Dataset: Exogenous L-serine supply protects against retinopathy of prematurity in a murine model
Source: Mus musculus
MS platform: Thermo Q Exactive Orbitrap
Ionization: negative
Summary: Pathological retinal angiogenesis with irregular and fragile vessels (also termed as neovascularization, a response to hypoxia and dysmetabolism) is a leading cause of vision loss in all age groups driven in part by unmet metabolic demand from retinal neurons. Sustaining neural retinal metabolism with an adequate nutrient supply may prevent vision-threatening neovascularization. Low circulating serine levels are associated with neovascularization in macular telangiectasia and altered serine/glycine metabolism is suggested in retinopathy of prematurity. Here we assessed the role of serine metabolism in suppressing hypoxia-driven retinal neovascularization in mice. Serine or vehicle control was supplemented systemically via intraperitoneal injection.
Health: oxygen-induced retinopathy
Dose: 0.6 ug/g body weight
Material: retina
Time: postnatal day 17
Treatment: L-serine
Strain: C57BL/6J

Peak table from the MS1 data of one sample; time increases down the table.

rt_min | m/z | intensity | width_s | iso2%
10.12 | 120.0189 | 3.7e4 | 83 | -
10.12 | 389.0114 | 3.7e4 | 10 | -
10.12 | 197.0052 | 3.5e4 | 10 | -
10.12 | 127.0022 | 2.9e4 | 10 | -
10.12 | 88.4879 | 2.4e4 | 9 | -
10.12 | 302.0981 | 2.3e4 | 8 | -
10.12 | 571.0510 | 2.2e4 | 9 | -
10.12 | 285.0208 | 2.2e4 | 7 | -
10.12 | 78.3840 | 2.0e4 | 10 | -
10.12 | 72.9918 | 2.0e4 | 10 | -
10.12 | 100.6791 | 1.9e4 | 9 | -
10.12 | 157.3126 | 1.9e4 | 8 | -
10.12 | 134.0401 | 1.7e4 | 8 | -
10.12 | 221.9579 | 1.7e4 | 8 | -
10.12 | 684.1989 | 1.5e4 | 9 | -
10.12 | 187.2140 | 1.4e4 | 9 | -
10.12 | 574.9170 | 1.3e4 | 7 | -
10.12 | 78.3529 | 1.3e4 | 9 | -
10.12 | 115.5763 | 1.2e4 | 13 | -
10.12 | 158.0456 | 1.2e4 | 20 | -
10.14 | 212.8333 | 1.0e5 | 63 | -
10.14 | 128.0702 | 9.2e4 | 13 | -
10.14 | 290.0868 | 7.7e4 | 9 | -
10.14 | 372.0296 | 4.4e4 | 10 | -
10.14 | 266.0657 | 4.3e4 | 9 | -
10.14 | 385.0612 | 3.3e4 | 18 | -
10.14 | 203.8675 | 3.0e4 | 44 | -
10.14 | 274.9489 | 3.0e4 | 21 | -
10.14 | 192.0216 | 2.1e4 | 36 | -
10.14 | 73.0282 | 2.1e4 | 10 | -
10.14 | 78.3835 | 1.7e4 | 14 | -
10.14 | 135.0436 | 1.6e4 | 13 | -
10.14 | 100.6801 | 1.4e4 | 14 | -
10.14 | 629.2394 | 1.3e4 | 12 | -
10.16 | 367.0504 | 1.1e5 | 20 | -
10.16 | 173.0077 | 7.3e4 | 9 | -
10.16 | 209.0288 | 3.9e4 | 31 | -
10.16 | 134.0454 | 2.2e4 | 6 | -
10.16 | 256.9383 | 1.3e4 | 21 | -
10.16 | 327.0853 | 1.2e4 | 8 | -
10.18 | 223.7969 | 5.7e4 | 5 | -
10.18 | 196.9929 | 5.6e4 | 5 | -
10.18 | 221.7991 | 5.1e4 | 13 | -
10.18 | 134.8647 | 5.0e4 | 14 | -
10.18 | 99.0438 | 4.8e4 | 8 | -
10.18 | 337.0765 | 4.5e4 | 8 | -
10.18 | 224.8022 | 3.2e4 | 14 | -
10.18 | 544.0685 | 3.2e4 | 7 | -
10.18 | 225.7943 | 2.7e4 | 14 | -
10.18 | 108.0189 | 2.1e4 | 26 | -
10.18 | 133.9981 | 1.6e4 | 15 | -
10.18 | 226.7998 | 1.3e4 | 17 | -
10.20 | 131.0349 | 7.4e4 | 9 | -
10.20 | 122.0345 | 4.2e4 | 9 | -
10.20 | 371.0818 | 1.4e4 | 7 | -
10.20 | 214.0719 | 1.3e4 | 9 | -
10.23 | 165.9623 | 1.0e5 | 8 | -
10.23 | 216.9445 | 3.7e4 | 8 | -
10.23 | 391.9776 | 2.1e4 | 9 | -
10.23 | 293.9225 | 1.7e4 | 7 | -
10.23 | 160.0600 | 1.2e4 | 11 | -
10.25 | 693.1172 | 1.0e5 | 8 | -
10.25 | 134.0457 | 6.1e4 | 15 | -
10.25 | 347.0515 | 5.8e4 | 8 | -
10.25 | 208.0270 | 3.0e4 | 7 | -
10.25 | 187.0232 | 2.4e4 | 7 | -
10.25 | 280.0120 | 2.4e4 | 15 | -
10.25 | 254.0327 | 1.9e4 | 8 | -
10.25 | 243.0609 | 1.5e4 | 15 | -
10.25 | 563.0077 | 1.4e4 | 5 | -
10.25 | 79.9561 | 1.2e4 | 7 | -
10.25 | 406.0211 | 1.2e4 | 8 | -
10.27 | 261.0716 | 8.8e4 | 7 | -
10.27 | 423.0698 | 1.5e4 | 7 | -
10.29 | 154.9458 | 6.9e4 | 7 | -
10.29 | 102.0547 | 4.9e4 | 16 | -
10.29 | 183.0396 | 4.4e4 | 7 | -
10.29 | 309.1079 | 4.1e4 | 8 | -
10.29 | 268.0121 | 2.0e4 | 16 | -
10.29 | 139.0499 | 1.9e4 | 8 | -
10.29 | 82.9528 | 1.5e4 | 56 | -
10.29 | 169.0605 | 1.5e4 | 7 | -
10.29 | 213.0502 | 1.4e4 | 8 | -
10.31 | 144.0651 | 5.5e4 | 7 | -
10.31 | 200.0549 | 2.7e4 | 7 | -
10.31 | 364.0874 | 2.1e4 | 7 | -
10.31 | 295.0922 | 1.5e4 | 8 | -
10.31 | 194.9384 | 1.3e4 | 16 | -
10.31 | 191.0545 | 1.2e4 | 12 | -
10.34 | 170.0444 | 3.1e4 | 7 | -
10.34 | 263.0695 | 1.4e4 | 6 | -
10.34 | 174.9799 | 1.4e4 | 22 | -
10.34 | 504.0762 | 1.3e4 | 11 | -
10.36 | 115.0427 | 6.4e4 | 11 | -
10.36 | 267.0715 | 2.2e4 | 25 | -
10.36 | 193.0702 | 2.0e4 | 9 | -
10.36 | 68.0493 | 1.3e4 | 11 | -
10.39 | 366.0487 | 8.4e4 | 15 | -
10.39 | 194.0236 | 3.4e4 | 11 | -
10.39 | 288.1189 | 2.6e4 | 8 | -
10.39 | 370.0556 | 1.2e4 | 12 | -
10.41 | 424.0318 | 8.9e4 | 18 | -
10.41 | 194.9044 | 5.5e4 | 18 | -
10.41 | 348.0590 | 5.0e4 | 20 | -
10.41 | 78.9577 | 2.4e4 | 12 | -
10.41 | 75.0074 | 2.4e4 | 10 | -
10.41 | 225.9835 | 2.1e4 | 10 | -
10.41 | 345.9401 | 1.8e4 | 19 | -
10.41 | 207.0067 | 1.3e4 | 32 | -
10.41 | 538.0811 | 1.2e4 | 19 | -
10.41 | 310.0225 | 1.2e4 | 7 | -
10.41 | 213.0061 | 1.2e4 | 7 | -
10.41 | 502.0089 | 1.2e4 | 10 | -
10.41 | 138.9515 | 1.2e4 | 8 | -
10.41 | 753.0840 | 1.2e4 | 19 | -
10.43 | 693.1175 | 1.0e5 | 8 | -
10.43 | 145.0505 | 9.8e4 | 4 | -
10.43 | 368.0364 | 7.5e4 | 20 | -
10.43 | 171.0662 | 4.2e4 | 12 | -
10.43 | 325.0334 | 3.1e4 | 18 | -
10.43 | 202.0343 | 2.8e4 | 7 | -
10.43 | 346.1716 | 2.3e4 | 11 | -
10.43 | 715.0991 | 2.3e4 | 20 | -
10.43 | 210.9999 | 2.2e4 | 23 | -
10.43 | 163.0234 | 2.0e4 | 15 | -
10.43 | 94.9961 | 1.9e4 | 14 | -
10.43 | 207.0132 | 1.9e4 | 10 | -
10.43 | 172.0613 | 1.8e4 | 34 | -
10.43 | 175.0610 | 1.7e4 | 10 | -
10.43 | 384.0102 | 1.7e4 | 18 | -
10.43 | 177.0767 | 1.5e4 | 8 | -
10.43 | 106.0594 | 1.4e4 | 9 | -
10.43 | 193.0338 | 1.3e4 | 12 | -
10.43 | 111.0549 | 1.3e4 | 14 | -
10.43 | 259.0116 | 1.3e4 | 5 | -
10.43 | 139.0056 | 1.2e4 | 29 | -
10.45 | 302.0539 | 8.9e4 | 7 | -
10.45 | 96.9683 | 1.5e4 | 38 | -
10.48 | 383.1131 | 8.2e4 | 12 | -
10.48 | 78.9577 | 2.1e4 | 12 | -
10.48 | 265.1466 | 2.0e4 | 5 | -
10.52 | 521.1024 | 6.8e4 | 7 | -
10.52 | 350.0716 | 3.6e4 | 10 | -
10.52 | 138.0215 | 3.0e4 | 10 | -
10.52 | 337.0765 | 1.7e4 | 10 | -
10.52 | 216.0877 | 1.5e4 | 32 | -
10.52 | 275.0001 | 1.3e4 | 5 | -
10.52 | 174.6742 | 1.2e4 | 10 | -
10.54 | 131.0349 | 9.1e4 | 10 | -
10.54 | 145.0505 | 6.8e4 | 11 | -
10.54 | 187.1074 | 4.6e4 | 14 | -
10.54 | 543.0844 | 3.4e4 | 8 | -
10.54 | 144.0552 | 2.4e4 | 25 | -
10.54 | 189.0767 | 2.3e4 | 16 | -
10.54 | 108.0189 | 2.0e4 | 8 | -
10.54 | 198.0770 | 1.9e4 | 14 | -
10.54 | 88.4875 | 1.7e4 | 8 | -
10.54 | 158.0456 | 1.7e4 | 8 | -
10.54 | 183.0660 | 1.7e4 | 10 | -
10.54 | 393.0513 | 1.6e4 | 10 | -
10.54 | 221.9589 | 1.6e4 | 18 | -
10.54 | 349.0876 | 1.5e4 | 6 | -
10.54 | 69.9165 | 1.3e4 | 8 | -
10.54 | 146.0345 | 1.3e4 | 11 | -
10.54 | 462.3004 | 1.2e4 | 8 | -
10.54 | 211.0723 | 1.2e4 | 19 | -
10.54 | 353.9489 | 1.2e4 | 10 | -
10.54 | 155.0349 | 1.2e4 | 10 | -
10.54 | 486.2150 | 1.2e4 | 20 | -
10.54 | 100.6795 | 1.2e4 | 10 | -
10.56 | 175.0367 | 1.0e5 | 10 | -
10.56 | 273.9649 | 5.6e4 | 12 | -
10.56 | 387.0433 | 3.3e4 | 8 | -
10.56 | 262.9722 | 2.3e4 | 11 | -
10.56 | 568.0993 | 2.1e4 | 7 | -
10.56 | 78.3835 | 1.8e4 | 10 | -
10.56 | 84.7013 | 1.8e4 | 12 | -
10.56 | 134.0411 | 1.6e4 | 10 | -
10.56 | 175.0837 | 1.4e4 | 11 | -
10.56 | 174.6716 | 1.4e4 | 11 | -
10.56 | 629.2416 | 1.3e4 | 11 | -
10.56 | 173.4102 | 1.3e4 | 8 | -
10.56 | 157.3127 | 1.3e4 | 11 | -
10.56 | 906.1142 | 1.1e4 | 10 | -
10.59 | 229.9970 | 2.9e4 | 10 | -
10.59 | 94.9624 | 1.9e4 | 15 | -
10.59 | 78.3841 | 1.8e4 | 13 | -
10.59 | 96.9917 | 1.5e4 | 10 | -
10.59 | 562.0813 | 1.4e4 | 7 | -
10.59 | 174.0833 | 1.4e4 | 9 | -
10.59 | 88.4882 | 1.2e4 | 12 | -
10.59 | 264.9703 | 1.2e4 | 18 | -
10.59 | 69.9171 | 1.2e4 | 8 | -
10.59 | 84.7021 | 1.2e4 | 11 | -
10.61 | 211.9953 | 3.3e4 | 12 | -
10.64 | 286.0590 | 9.8e4 | 8 | -
10.64 | 382.0992 | 8.4e4 | 14 | -
10.64 | 194.9955 | 2.0e4 | 9 | -
10.64 | 166.0167 | 1.8e4 | 12 | -
10.64 | 236.0138 | 1.5e4 | 11 | -
10.66 | 131.0450 | 1.4e4 | 12 | -
10.66 | 194.9385 | 1.3e4 | 6 | -
10.68 | 125.8988 | 9.8e4 | 28 | -
10.68 | 176.0265 | 5.8e4 | 5 | -
10.68 | 134.8633 | 5.0e4 | 5 | -
10.68 | 196.9928 | 3.8e4 | 8 | -
10.68 | 223.7970 | 3.4e4 | 8 | -
10.68 | 242.0326 | 2.4e4 | 17 | -
10.68 | 225.7944 | 2.1e4 | 8 | -
10.68 | 158.0268 | 1.5e4 | 6 | -
10.70 | 131.0348 | 7.5e4 | 8 | -
10.70 | 280.0118 | 1.6e4 | 24 | -
10.70 | 187.0611 | 1.5e4 | 17 | -
10.72 | 182.0113 | 7.2e4 | 9 | -
10.72 | 145.0505 | 6.9e4 | 19 | -
10.72 | 628.0546 | 5.1e4 | 16 | -
10.72 | 90.0085 | 3.6e4 | 13 | -
10.72 | 205.9936 | 3.1e4 | 9 | -
10.72 | 164.9850 | 2.3e4 | 7 | -
10.72 | 149.0454 | 2.0e4 | 8 | -
10.72 | 684.0498 | 1.4e4 | 8 | -
10.72 | 160.0501 | 1.4e4 | 19 | -
10.72 | 116.9581 | 1.3e4 | 37 | -
10.74 | 261.0272 | 6.1e4 | 8 | -
10.74 | 324.0923 | 2.0e4 | 13 | -
10.74 | 563.0676 | 1.3e4 | 12 | -
10.74 | 606.3433 | 1.2e4 | 12 | -
10.77 | 138.0658 | 1.8e4 | 17 | -
10.77 | 201.0768 | 1.2e4 | 27 | -
10.77 | 78.3847 | 1.2e4 | 19 | -
10.79 | 100.9842 | 1.4e4 | 80 | -
10.81 | 300.0183 | 6.4e4 | 23 | -
10.81 | 300.0265 | 1.9e4 | 27 | -
10.81 | 609.0808 | 1.8e4 | 10 | -
10.81 | 366.0665 | 1.7e4 | 8 | -
10.81 | 226.0012 | 1.5e4 | 5 | -
10.81 | 629.0580 | 1.1e4 | 14 | -
10.83 | 167.9957 | 9.4e4 | 8 | -
10.83 | 175.0611 | 1.5e4 | 17 | -
10.83 | 202.0720 | 1.3e4 | 19 | -
10.85 | 79.9560 | 8.6e4 | 5 | -
10.85 | 106.9794 | 2.3e4 | 7 | -
10.85 | 146.9959 | 2.0e4 | 7 | -
10.85 | 217.9727 | 1.6e4 | 7 | -
10.85 | 167.0005 | 1.4e4 | 15 | -
10.85 | 495.0221 | 1.2e4 | 5 | -
10.85 | 125.0052 | 1.1e4 | 4 | -
10.88 | 404.0125 | 4.8e4 | 7 | -
10.88 | 214.9675 | 4.0e4 | 7 | -
10.88 | 103.0387 | 3.5e4 | 24 | -
10.88 | 406.0282 | 1.2e4 | 11 | -
10.90 | 75.0075 | 3.1e4 | 23 | -
10.90 | 198.8635 | 2.3e4 | 80 | -
10.90 | 259.9834 | 2.3e4 | 13 | -
10.90 | 238.0013 | 1.9e4 | 16 | -
10.90 | 425.0364 | 1.8e4 | 8 | -
10.90 | 397.0780 | 1.8e4 | 8 | -
10.90 | 506.0436 | 1.6e4 | 9 | -
10.90 | 152.9790 | 1.5e4 | 12 | -
10.90 | 382.5491 | 1.2e4 | 8 | -
10.93 | 111.0073 | 9.6e4 | 18 | -
10.93 | 136.0059 | 6.2e4 | 7 | -
10.93 | 83.0125 | 2.2e4 | 19 | -
10.93 | 217.9784 | 2.0e4 | 7 | -
10.93 | 239.9604 | 1.9e4 | 7 | -
10.93 | 147.0612 | 1.9e4 | 14 | -
10.93 | 182.0048 | 1.5e4 | 10 | -
10.93 | 427.0522 | 1.4e4 | 9 | -
10.93 | 328.0571 | 1.2e4 | 12 | -
10.95 | 182.9954 | 8.8e4 | 10 | -
10.95 | 241.0105 | 4.4e4 | 8 | -
10.95 | 164.0372 | 2.8e4 | 16 | -
10.97 | 165.0389 | 9.6e4 | 20 | -
10.97 | 401.0557 | 4.9e4 | 11 | -
10.97 | 419.0664 | 3.9e4 | 11 | -
10.97 | 383.0452 | 3.2e4 | 11 | -
10.97 | 256.9894 | 2.4e4 | 25 | -
10.97 | 78.9577 | 1.3e4 | 10 | -
10.97 | 272.0876 | 1.2e4 | 13 | -
10.99 | 102.0547 | 5.1e4 | 19 | -
10.99 | 533.0647 | 2.5e4 | 12 | -
10.99 | 223.0444 | 1.8e4 | 12 | -
10.99 | 168.9619 | 1.6e4 | 7 | -
10.99 | 684.0824 | 1.3e4 | 13 | -
11.02 | 515.0541 | 5.4e4 | 12 | -
11.02 | 199.9678 | 4.9e4 | 8 | -
11.06 | 562.0342 | 1.5e4 | 15 | -
11.06 | 161.0076 | 1.4e4 | 20 | -
11.06 | 213.0155 | 1.3e4 | 16 | -
11.06 | 344.1085 | 1.2e4 | 14 | -
11.08 | 121.0392 | 5.0e4 | 16 | -
11.08 | 647.0630 | 2.6e4 | 11 | -
11.08 | 120.0189 | 2.5e4 | 19 | -
11.08 | 481.0487 | 2.1e4 | 12 | -
11.08 | 280.0215 | 1.2e4 | 13 | -
11.11 | 401.0044 | 4.9e4 | 13 | -
11.11 | 147.0605 | 2.2e4 | 9 | -
11.11 | 520.0263 | 2.2e4 | 7 | -
11.11 | 531.0489 | 2.1e4 | 8 | -
11.11 | 197.9864 | 1.3e4 | 7 | -
11.11 | 118.9168 | 1.2e4 | 16 | -
11.11 | 265.1468 | 1.2e4 | 15 | -
11.13 | 345.0092 | 2.7e4 | 13 | -
11.13 | 94.9961 | 1.8e4 | 19 | -
11.13 | 208.0166 | 1.4e4 | 9 | -
11.15 | 99.0074 | 9.3e4 | 10 | -
11.15 | 267.0709 | 1.9e4 | 13 | -
11.15 | 194.9384 | 1.3e4 | 7 | -
11.17 | 194.9043 | 1.0e5 | 7 | -
11.17 | 154.9458 | 8.5e4 | 8 | -
11.17 | 90.9700 | 6.9e4 | 122 | -
11.17 | 96.9761 | 5.3e4 | 71 | -
11.17 | 188.9610 | 3.1e4 | 8 | -
11.17 | 117.9272 | 2.2e4 | 8 | -
11.17 | 136.0058 | 2.2e4 | 6 | -
11.17 | 195.9043 | 1.5e4 | 7 | -
11.17 | 173.9561 | 1.4e4 | 9 | -
11.17 | 232.9233 | 1.2e4 | 5 | -
11.19 | 217.0815 | 7.0e4 | 8 | -
11.19 | 168.9795 | 2.5e4 | 6 | -
11.22 | 448.0415 | 4.1e4 | 7 | -
11.22 | 259.0211 | 2.1e4 | 11 | -
11.22 | 94.9627 | 1.6e4 | 11 | -
11.24 | 254.0326 | 4.2e4 | 20 | -
11.28 | 124.0246 | 4.5e4 | 23 | -
11.28 | 123.9897 | 4.5e4 | 10 | -
11.28 | 221.9593 | 2.9e4 | 9 | -
11.31 | 248.9492 | 7.0e4 | 18 | -
11.31 | 124.0805 | 5.3e4 | 6 | -
11.31 | 300.0476 | 4.4e4 | 17 | -
11.31 | 100.6793 | 4.3e4 | 7 | -
11.31 | 124.3878 | 4.0e4 | 23 | -
11.31 | 226.5298 | 2.8e4 | 6 | -
11.31 | 411.9823 | 2.5e4 | 6 | -
11.31 | 425.0623 | 1.8e4 | 10 | -
11.34 | 79.9427 | 6.7e4 | 15 | -
11.34 | 462.3026 | 4.4e4 | 21 | -
11.34 | 78.3529 | 4.2e4 | 15 | -
11.34 | 546.0489 | 4.2e4 | 11 | -
11.34 | 78.3838 | 4.1e4 | 15 | -
11.34 | 187.2147 | 3.6e4 | 24 | -
11.34 | 752.0777 | 3.5e4 | 17 | -
11.34 | 489.8680 | 3.3e4 | 9 | -
11.34 | 85.9687 | 2.0e4 | 23 | -
11.34 | 82.9824 | 1.9e4 | 23 | -
11.34 | 94.4314 | 1.8e4 | 12 | -
11.37 | 251.0246 | 9.9e4 | 19 | -
11.37 | 126.0270 | 7.8e4 | 20 | -
11.37 | 249.0910 | 6.7e4 | 19 | -
11.37 | 502.0487 | 5.8e4 | 16 | -
11.37 | 234.9773 | 4.6e4 | 12 | -
11.37 | 279.6656 | 3.4e4 | 23 | -
11.37 | 874.5931 | 3.2e4 | 12 | -
11.37 | 521.0319 | 3.2e4 | 24 | -
11.37 | 67.1821 | 3.0e4 | 23 | -
11.37 | 83.8196 | 2.3e4 | 20 | -
11.37 | 69.9156 | 2.3e4 | 11 | -
11.39 | 999.1072 | 1.1e5 | 15 | -
11.39 | 147.0413 | 7.7e4 | 13 | -
11.39 | 84.7023 | 7.2e4 | 5 | -
11.39 | 123.6263 | 5.9e4 | 15 | -
11.39 | 69.9170 | 5.6e4 | 17 | -
11.39 | 353.9543 | 5.3e4 | 21 | -
11.39 | 100.6802 | 5.2e4 | 20 | -
11.39 | 115.5771 | 4.6e4 | 20 | -
11.39 | 88.4893 | 4.6e4 | 24 | -
11.39 | 253.0124 | 3.9e4 | 12 | -
11.39 | 671.0634 | 3.8e4 | 12 | -
11.39 | 78.3534 | 3.6e4 | 16 | -
11.39 | 84.2427 | 3.5e4 | 14 | -
11.39 | 87.7480 | 2.8e4 | 21 | -
11.39 | 69.0352 | 2.8e4 | 24 | -
11.39 | 85.5326 | 2.6e4 | 10 | -
11.39 | 91.2365 | 2.4e4 | 19 | -
11.42 | 668.0540 | 6.9e4 | 15 | -
11.42 | 78.3841 | 6.2e4 | 18 | -
11.42 | 415.1016 | 5.6e4 | 9 | -
11.42 | 157.3141 | 5.5e4 | 14 | -
11.42 | 462.3086 | 5.2e4 | 9 | -
11.42 | 100.6797 | 4.1e4 | 15 | -
11.42 | 906.1237 | 4.0e4 | 12 | -
11.42 | 272.9988 | 3.8e4 | 19 | -
11.42 | 69.8906 | 3.4e4 | 21 | -
11.42 | 94.6840 | 3.0e4 | 16 | -
11.42 | 81.1441 | 3.0e4 | 20 | -
11.42 | 918.0834 | 2.6e4 | 9 | -
11.42 | 270.9303 | 2.6e4 | 9 | -
11.42 | 67.6384 | 2.5e4 | 14 | -
11.42 | 90.5226 | 2.4e4 | 15 | -
11.42 | 82.1580 | 2.2e4 | 21 | -
11.44 | 79.9693 | 7.4e4 | 12 | -
11.44 | 271.0593 | 7.3e4 | 13 | -
11.44 | 88.4885 | 6.9e4 | 17 | -
11.44 | 126.0277 | 6.5e4 | 12 | -
11.44 | 793.0688 | 6.4e4 | 14 | -
11.44 | 221.9661 | 4.7e4 | 14 | -
11.44 | 78.3853 | 4.6e4 | 19 | -
11.44 | 134.0427 | 4.0e4 | 15 | -
11.44 | 627.0636 | 3.9e4 | 14 | -
11.44 | 67.3339 | 3.5e4 | 23 | -
